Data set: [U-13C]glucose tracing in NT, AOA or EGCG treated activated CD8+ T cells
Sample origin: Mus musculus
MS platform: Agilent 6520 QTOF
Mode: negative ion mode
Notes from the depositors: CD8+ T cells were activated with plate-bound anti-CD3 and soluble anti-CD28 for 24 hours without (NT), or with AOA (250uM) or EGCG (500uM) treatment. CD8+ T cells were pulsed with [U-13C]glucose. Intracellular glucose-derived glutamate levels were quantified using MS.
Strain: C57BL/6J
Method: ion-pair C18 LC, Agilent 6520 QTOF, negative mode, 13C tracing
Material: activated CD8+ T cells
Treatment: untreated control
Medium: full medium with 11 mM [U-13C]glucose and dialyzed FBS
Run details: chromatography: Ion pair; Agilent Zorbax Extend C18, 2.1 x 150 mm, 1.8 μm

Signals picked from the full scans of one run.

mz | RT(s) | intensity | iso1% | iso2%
191.008 | 143 | 1.6e3 | - | -
433.004 | 143 | 1.4e3 | - | -
225.002 | 143 | 1.4e3 | - | -
273.016 | 143 | 2.3e3 | - | -
307.001 | 143 | 2.0e3 | - | -
473.006 | 143 | 1.3e3 | - | -
119.028 | 144 | 3.5e3 | - | -
360.999 | 144 | 2.0e3 | - | -
285.001 | 144 | 1.5e3 | - | -
403.010 | 144 | 1.4e3 | - | -
373.006 | 144 | 2.5e3 | - | -
351.003 | 144 | 2.0e3 | - | -
295.000 | 144 | 1.8e3 | - | -
301.001 | 144 | 1.8e3 | - | -
327.005 | 144 | 1.7e3 | - | -
439.005 | 144 | 1.6e3 | - | -
328.999 | 144 | 1.5e3 | - | -
315.009 | 144 | 1.4e3 | - | -
133.046 | 144 | 1.4e3 | - | -
397.005 | 144 | 1.3e3 | - | -
180.990 | 144 | 1.6e3 | - | -
177.007 | 145 | 3.2e3 | - | -
343.001 | 145 | 2.0e3 | - | -
357.002 | 145 | 1.8e3 | - | -
303.003 | 145 | 1.6e3 | - | -
393.005 | 145 | 1.5e3 | 24 | -
321.004 | 145 | 1.8e3 | - | -
369.006 | 145 | 1.7e3 | - | -
230.997 | 145 | 1.6e3 | - | -
133.001 | 145 | 1.7e3 | - | -
381.002 | 145 | 1.5e3 | - | -
228.996 | 146 | 1.8e3 | - | -
363.005 | 146 | 1.5e3 | - | -
351.009 | 146 | 1.6e3 | - | -
407.005 | 146 | 1.5e3 | - | -
337.010 | 146 | 1.8e3 | - | -
393.001 | 146 | 1.8e3 | - | -
256.998 | 146 | 1.7e3 | - | -
439.012 | 146 | 1.3e3 | - | -
192.998 | 146 | 1.3e3 | - | -
273.013 | 146 | 2.6e3 | - | -
333.009 | 146 | 1.7e3 | - | -
409.001 | 146 | 1.5e3 | - | -
367.002 | 146 | 1.4e3 | - | -
311.002 | 146 | 1.4e3 | - | -
307.000 | 147 | 2.1e3 | - | -
246.995 | 147 | 1.8e3 | - | -
451.017 | 147 | 1.4e3 | - | -
471.006 | 147 | 1.3e3 | - | -
218.994 | 147 | 2.1e3 | - | -
289.006 | 147 | 1.9e3 | - | -
401.009 | 147 | 1.8e3 | - | -
246.999 | 147 | 1.7e3 | - | -
287.005 | 147 | 1.6e3 | - | -
449.007 | 147 | 1.3e3 | - | -
341.003 | 147 | 2.8e3 | - | -
280.998 | 147 | 1.7e3 | - | -
295.001 | 147 | 1.5e3 | - | -
355.011 | 147 | 2.3e3 | - | -
307.003 | 147 | 1.8e3 | - | -
250.999 | 147 | 1.7e3 | - | -
411.003 | 147 | 1.4e3 | - | -
427.008 | 147 | 1.3e3 | - | -
173.011 | 148 | 1.6e3 | - | -
453.006 | 148 | 1.3e3 | - | -
180.993 | 148 | 2.0e3 | - | -
301.005 | 148 | 1.9e3 | - | -
419.010 | 148 | 1.6e3 | - | -
283.004 | 148 | 1.5e3 | - | -
291.006 | 148 | 3.1e3 | - | -
343.001 | 148 | 2.2e3 | - | -
469.013 | 148 | 1.5e3 | - | -
433.009 | 148 | 1.4e3 | - | -
345.001 | 148 | 1.7e3 | - | -
429.009 | 148 | 1.4e3 | - | -
415.013 | 148 | 1.4e3 | - | -
256.996 | 149 | 1.7e3 | - | -
417.008 | 149 | 1.5e3 | - | -
431.007 | 149 | 1.3e3 | - | -
435.008 | 149 | 1.6e3 | - | -
276.995 | 149 | 3.1e3 | - | -
357.003 | 149 | 2.1e3 | - | -
287.001 | 149 | 1.6e3 | - | -
365.010 | 149 | 1.3e3 | - | -
327.005 | 149 | 1.7e3 | - | -
244.993 | 150 | 3.1e3 | - | -
305.010 | 150 | 2.0e3 | - | -
278.994 | 150 | 1.6e3 | - | -
177.002 | 150 | 3.2e3 | - | -
437.013 | 150 | 1.7e3 | 21 | -
317.004 | 150 | 1.6e3 | - | -
363.008 | 150 | 1.4e3 | - | -
271.007 | 150 | 1.3e3 | - | -
351.004 | 150 | 2.0e3 | - | -
191.011 | 150 | 2.0e3 | - | -
218.991 | 150 | 2.6e3 | - | -
455.009 | 150 | 1.6e3 | - | -
257.000 | 150 | 1.6e3 | - | -
325.000 | 150 | 1.8e3 | - | -
465.014 | 150 | 1.5e3 | - | -
355.009 | 151 | 2.1e3 | - | -
281.002 | 151 | 2.0e3 | - | -
262.998 | 151 | 1.8e3 | - | -
255.016 | 151 | 1.6e3 | - | -
457.008 | 151 | 1.4e3 | - | -
307.004 | 151 | 2.0e3 | - | -
207.003 | 151 | 1.6e3 | - | -
274.997 | 151 | 1.6e3 | - | -
349.005 | 151 | 1.5e3 | - | -
313.004 | 151 | 1.5e3 | - | -
393.005 | 151 | 1.7e3 | - | -
415.013 | 151 | 1.3e3 | - | -
173.013 | 151 | 1.3e3 | - | -
264.997 | 151 | 2.1e3 | - | -
319.005 | 151 | 1.9e3 | - | -
328.998 | 151 | 1.6e3 | - | -
230.997 | 151 | 1.5e3 | - | -
244.993 | 152 | 3.4e3 | - | -
256.999 | 152 | 1.9e3 | - | -
333.006 | 152 | 1.8e3 | - | -
159.008 | 152 | 1.7e3 | - | -
302.999 | 152 | 1.5e3 | - | -
220.996 | 152 | 1.3e3 | - | -
212.995 | 152 | 1.8e3 | - | -
299.004 | 152 | 1.6e3 | - | -
349.000 | 152 | 1.5e3 | - | -
255.012 | 152 | 1.4e3 | - | -
287.005 | 152 | 1.6e3 | - | -
251.003 | 152 | 1.6e3 | - | -
285.001 | 152 | 1.5e3 | - | -
487.012 | 152 | 1.4e3 | - | -
177.004 | 153 | 3.0e3 | - | -
273.012 | 153 | 2.5e3 | - | -
437.008 | 153 | 1.7e3 | - | -
236.995 | 153 | 1.5e3 | - | -
173.010 | 153 | 1.4e3 | - | -
271.004 | 153 | 1.4e3 | - | -
307.001 | 153 | 2.0e3 | - | -
413.006 | 153 | 1.6e3 | - | -
133.047 | 153 | 1.5e3 | - | -
385.006 | 153 | 1.5e3 | - | -
247.000 | 153 | 1.7e3 | - | -
371.006 | 153 | 1.6e3 | - | -
303.005 | 153 | 1.4e3 | - | -
449.009 | 153 | 1.3e3 | - | -
343.003 | 154 | 2.1e3 | - | -
230.993 | 154 | 1.6e3 | - | -
330.996 | 154 | 1.7e3 | - | -
294.996 | 154 | 1.7e3 | - | -
387.007 | 154 | 1.4e3 | - | -
323.007 | 154 | 2.9e3 | - | -
280.999 | 154 | 2.0e3 | - | -
327.002 | 154 | 1.9e3 | - | -
379.005 | 154 | 1.4e3 | - | -
435.009 | 154 | 1.4e3 | - | -
355.014 | 155 | 2.1e3 | - | -
223.010 | 155 | 1.9e3 | - | -
234.995 | 155 | 1.8e3 | - | -
344.998 | 155 | 1.5e3 | - | -
295.001 | 155 | 1.5e3 | - | -
381.005 | 155 | 1.5e3 | - | -
441.006 | 155 | 1.4e3 | - | -
267.002 | 155 | 1.4e3 | - | -
230.998 | 155 | 1.5e3 | - | -
168.993 | 155 | 2.0e3 | - | -
369.001 | 155 | 1.7e3 | - | -
328.998 | 155 | 1.6e3 | - | -
315.005 | 155 | 1.5e3 | - | -
383.012 | 155 | 1.3e3 | - | -
225.000 | 156 | 1.6e3 | - | -
395.002 | 156 | 1.8e3 | - | -
331.001 | 156 | 1.6e3 | - | -
335.003 | 156 | 1.6e3 | - | -
133.002 | 156 | 1.4e3 | - | -
349.001 | 156 | 1.4e3 | - | -
389.006 | 156 | 1.4e3 | - | -
453.007 | 156 | 1.3e3 | - | -
358.999 | 156 | 2.0e3 | - | -
191.009 | 156 | 1.9e3 | - | -
337.012 | 156 | 1.9e3 | - | -
230.997 | 156 | 1.6e3 | - | -
437.009 | 156 | 1.6e3 | - | -
421.010 | 156 | 1.4e3 | - | -
292.998 | 156 | 1.4e3 | - | -
193.000 | 156 | 1.3e3 | - | -
294.996 | 156 | 1.8e3 | - | -
433.011 | 156 | 1.4e3 | - | -
403.003 | 156 | 1.4e3 | - | -
459.007 | 156 | 1.4e3 | - | -
453.003 | 156 | 1.3e3 | - | -
427.004 | 156 | 1.3e3 | - | -
475.009 | 156 | 1.3e3 | - | -
264.997 | 157 | 1.9e3 | - | -
281.003 | 157 | 1.7e3 | - | -
345.002 | 157 | 1.6e3 | - | -
234.997 | 157 | 1.5e3 | - | -
365.011 | 157 | 1.3e3 | - | -
356.999 | 157 | 2.0e3 | - | -
180.989 | 157 | 2.5e3 | - | -
367.003 | 157 | 1.5e3 | - | -
397.005 | 157 | 1.5e3 | - | -
399.010 | 157 | 1.4e3 | - | -
415.009 | 157 | 1.4e3 | - | -
133.005 | 157 | 1.3e3 | - | -
133.047 | 157 | 1.6e3 | - | -
377.004 | 157 | 1.4e3 | - | -
289.003 | 158 | 1.9e3 | 18 | -
236.997 | 158 | 1.4e3 | - | -
127.002 | 158 | 1.8e3 | - | -
333.009 | 158 | 1.6e3 | - | -
228.996 | 158 | 1.6e3 | - | -
439.011 | 158 | 1.4e3 | - | -
411.000 | 158 | 1.3e3 | - | -
355.011 | 158 | 2.4e3 | - | -
223.010 | 158 | 1.6e3 | - | -
255.014 | 158 | 1.4e3 | - | -
349.004 | 158 | 1.3e3 | - | -
135.971 | 158 | 1.3e3 | - | -
467.011 | 158 | 1.3e3 | - | -
453.011 | 158 | 1.3e3 | - | -
363.009 | 158 | 1.4e3 | - | -
473.006 | 158 | 1.3e3 | - | -
315.009 | 158 | 1.3e3 | - | -
267.006 | 159 | 1.5e3 | - | -
238.995 | 159 | 1.8e3 | - | -
389.004 | 159 | 1.6e3 | - | -
471.009 | 159 | 1.3e3 | - | -
246.998 | 159 | 1.7e3 | - | -
387.011 | 159 | 1.7e3 | - | -
381.001 | 159 | 1.5e3 | - | -
263.001 | 159 | 1.7e3 | - | -
175.010 | 159 | 1.6e3 | - | -
311.003 | 159 | 1.4e3 | - | -
276.996 | 160 | 2.9e3 | - | -
324.998 | 160 | 1.8e3 | - | -
251.000 | 160 | 2.0e3 | - | -
387.006 | 160 | 1.4e3 | - | -
255.010 | 160 | 1.3e3 | - | -
281.000 | 160 | 1.5e3 | - | -
395.008 | 160 | 1.5e3 | - | -
383.009 | 160 | 1.6e3 | - | -
207.002 | 160 | 1.4e3 | - | -
309.000 | 160 | 3.1e3 | - | -
218.993 | 160 | 2.0e3 | - | -
271.004 | 160 | 1.3e3 | - | -
335.006 | 161 | 1.6e3 | - | -
413.000 | 161 | 1.3e3 | - | -
387.012 | 161 | 1.9e3 | - | -
251.003 | 161 | 1.5e3 | - | -
180.991 | 161 | 2.0e3 | - | -
389.002 | 161 | 1.5e3 | - | -
237.001 | 161 | 1.3e3 | - | -
343.002 | 161 | 2.2e3 | - | -
264.996 | 161 | 2.0e3 | - | -
307.004 | 161 | 1.7e3 | - | -
212.997 | 161 | 1.5e3 | - | -
283.007 | 161 | 1.5e3 | - | -
349.000 | 161 | 1.5e3 | - | -
377.001 | 161 | 1.5e3 | - | -
385.007 | 161 | 1.5e3 | - | -
162.993 | 162 | 2.0e3 | - | -
344.999 | 162 | 1.8e3 | - | -
379.000 | 162 | 1.7e3 | - | -
321.009 | 162 | 1.6e3 | - | -
367.005 | 162 | 1.5e3 | - | -
453.007 | 162 | 1.3e3 | - | -
285.004 | 162 | 1.6e3 | - | -
405.005 | 162 | 1.5e3 | - | -
191.011 | 162 | 1.8e3 | - | -
455.010 | 162 | 1.4e3 | - | -
363.004 | 162 | 1.3e3 | - | -
162.990 | 163 | 2.3e3 | - | -
391.001 | 163 | 2.0e3 | - | -
256.996 | 163 | 1.7e3 | - | -
225.002 | 163 | 1.6e3 | - | -
403.010 | 163 | 1.5e3 | - | -
390.999 | 163 | 2.0e3 | - | -
431.008 | 163 | 1.4e3 | - | -
359.002 | 164 | 2.1e3 | - | -
303.002 | 164 | 1.5e3 | - | -
274.997 | 164 | 1.8e3 | - | -
283.002 | 164 | 1.6e3 | - | -
411.006 | 164 | 1.3e3 | - | -
328.996 | 164 | 1.6e3 | - | -
347.002 | 164 | 1.6e3 | - | -
335.001 | 164 | 1.6e3 | - | -
395.005 | 164 | 1.5e3 | - | -
315.006 | 164 | 1.4e3 | - | -
381.007 | 164 | 1.4e3 | - | -
175.004 | 164 | 1.4e3 | - | -
363.008 | 164 | 1.4e3 | - | -
274.997 | 165 | 1.6e3 | - | -
267.006 | 165 | 1.4e3 | - | -
337.007 | 165 | 1.9e3 | - | -
165.017 | 165 | 1.6e3 | - | -
415.011 | 165 | 1.5e3 | - | -
451.011 | 165 | 1.4e3 | - | -
133.000 | 165 | 1.3e3 | - | -
286.999 | 166 | 2.0e3 | - | -
238.992 | 166 | 1.9e3 | - | -
228.997 | 166 | 1.6e3 | - | -
421.008 | 166 | 1.5e3 | - | -
255.011 | 166 | 1.4e3 | - | -
389.004 | 166 | 1.7e3 | - | -
207.002 | 166 | 1.4e3 | - | -
212.993 | 166 | 1.7e3 | - | -
257.000 | 166 | 1.7e3 | - | -
397.003 | 166 | 1.3e3 | - | -
251.001 | 166 | 2.1e3 | - | -
253.000 | 166 | 1.9e3 | - | -
330.997 | 166 | 1.7e3 | - | -
365.011 | 166 | 1.4e3 | - | -
238.995 | 167 | 1.7e3 | - | -
220.998 | 167 | 1.5e3 | - | -
435.011 | 167 | 1.4e3 | - | -
267.001 | 167 | 1.3e3 | - | -
295.001 | 167 | 2.0e3 | - | -
357.002 | 167 | 2.1e3 | - | -
168.993 | 167 | 1.8e3 | - | -
391.000 | 167 | 1.7e3 | - | -
337.009 | 167 | 1.7e3 | - | -
345.003 | 167 | 1.5e3 | - | -
292.997 | 167 | 1.3e3 | - | -
479.008 | 167 | 1.3e3 | - | -
423.004 | 167 | 1.7e3 | - | -
285.000 | 167 | 1.5e3 | - | -
439.007 | 167 | 1.5e3 | - | -
283.006 | 167 | 1.5e3 | - | -
133.006 | 168 | 1.8e3 | - | -
381.002 | 168 | 1.5e3 | - | -
413.006 | 168 | 1.4e3 | - | -
278.994 | 168 | 1.7e3 | - | -
329.002 | 168 | 1.5e3 | - | -
246.998 | 168 | 1.7e3 | - | -
399.012 | 168 | 1.7e3 | - | -
377.002 | 168 | 1.3e3 | - | -
344.995 | 169 | 1.6e3 | - | -
421.013 | 169 | 1.4e3 | - | -
211.002 | 169 | 1.3e3 | - | -
323.005 | 169 | 2.2e3 | - | -
238.990 | 169 | 1.9e3 | - | -
394.999 | 169 | 1.7e3 | - | -
311.006 | 169 | 1.3e3 | - | -
307.001 | 169 | 2.0e3 | - | -
234.995 | 169 | 1.7e3 | - | -
146.017 | 169 | 2.9e3 | - | -
355.013 | 169 | 2.8e3 | - | -
335.004 | 170 | 1.6e3 | - | -
315.009 | 170 | 1.5e3 | - | -
349.004 | 170 | 1.5e3 | - | -
186.000 | 170 | 1.3e3 | - | -
274.995 | 170 | 1.7e3 | - | -
255.014 | 170 | 1.6e3 | - | -
395.007 | 170 | 1.6e3 | - | -
383.007 | 170 | 1.5e3 | - | -
347.000 | 170 | 1.4e3 | - | -
421.005 | 170 | 1.3e3 | - | -
102.027 | 170 | 2.9e3 | - | -
162.993 | 170 | 2.0e3 | - | -
337.005 | 171 | 1.9e3 | - | -
305.013 | 171 | 1.7e3 | - | -
165.017 | 171 | 1.7e3 | - | -
249.978 | 171 | 1.4e3 | - | -
421.009 | 171 | 1.3e3 | - | -
435.007 | 171 | 1.5e3 | - | -
230.994 | 171 | 1.5e3 | - | -
191.010 | 171 | 2.1e3 | - | -
150.999 | 171 | 1.6e3 | - | -
413.012 | 171 | 1.3e3 | - | -
191.007 | 172 | 1.6e3 | - | -
343.002 | 172 | 2.1e3 | - | -
289.005 | 172 | 1.8e3 | - | -
271.008 | 172 | 1.4e3 | - | -
317.007 | 172 | 1.9e3 | - | -
295.004 | 172 | 1.8e3 | - | -
409.008 | 172 | 1.5e3 | - | -
313.006 | 172 | 1.4e3 | - | -
268.997 | 172 | 2.4e3 | - | -
268.999 | 173 | 2.3e3 | - | -
395.004 | 173 | 1.6e3 | - | -
104.034 | 173 | 1.5e3 | - | -
255.015 | 173 | 1.4e3 | - | -
473.005 | 173 | 1.4e3 | - | -
445.005 | 173 | 1.3e3 | - | -
274.998 | 173 | 1.7e3 | - | -
431.012 | 173 | 1.6e3 | - | -
349.005 | 173 | 1.6e3 | - | -
301.003 | 173 | 2.0e3 | - | -
378.998 | 173 | 1.9e3 | - | -
256.997 | 173 | 1.8e3 | - | -
133.008 | 173 | 1.5e3 | - | -
425.005 | 173 | 1.4e3 | - | -
317.012 | 174 | 1.7e3 | - | -
246.998 | 174 | 1.6e3 | - | -
399.009 | 174 | 1.5e3 | - | -
276.998 | 174 | 2.7e3 | - | -
281.002 | 174 | 2.0e3 | - | -
337.012 | 174 | 1.8e3 | - | -
180.993 | 174 | 1.7e3 | - | -
323.009 | 174 | 2.4e3 | - | -
